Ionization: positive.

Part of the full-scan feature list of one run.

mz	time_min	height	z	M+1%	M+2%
399.826	17.83	3.3e1	-	-	-
283.915	17.83	2.9e1	-	-	-
158.004	17.84	3.5e1	-	-	-
124.957	17.84	2.2e1	-	-	-
508.706	17.84	2.0e1	-	-	-
459.745	17.84	1.8e1	-	-	-
142.963	17.85	3.6e1	-	-	-
140.999	17.85	3.3e1	-	-	-
293.862	17.88	3.0e1	-	-	-
126.968	17.88	2.9e1	-	-	-
446.719	17.88	2.7e1	-	-	-
314.822	17.88	1.8e1	-	-	-
139.923	17.88	1.3e1	-	-	-
414.766	17.88	1.2e1	-	-	-
268.886	17.88	1.0e1	-	-	-
294.864	17.89	2.6e1	-	-	-
212.881	17.89	1.7e1	-	-	-
398.757	17.90	1.2e1	-	-	-
421.801	17.91	2.7e1	-	-	-
479.712	17.91	1.5e1	-	-	-
420.785	17.92	3.4e1	-	-	-
133.928	17.92	1.7e1	-	-	-
127.458	17.92	1.1e1	-	-	-
420.792	17.93	3.6e1	-	-	-
153.986	17.93	3.1e1	-	-	-
127.968	17.93	1.7e1	-	-	-
302.901	17.93	1.6e1	-	-	-
321.896	17.93	1.2e1	-	-	-
319.329	17.93	6.1e0	-	-	-
256.890	17.94	3.2e1	-	-	-
105.961	17.94	1.2e1	-	-	-
317.331	17.94	1.1e1	-	-	-
530.697	17.94	4.1e0	-	-	-
144.984	17.94	2.5e1	-	-	-
129.960	17.94	1.8e1	-	-	-
451.800	17.94	1.7e1	-	-	-
133.933	17.94	1.1e1	-	-	-
187.959	17.95	1.7e1	-	-	-
359.814	17.95	1.2e1	-	-	-
148.468	17.95	1.1e1	-	-	-
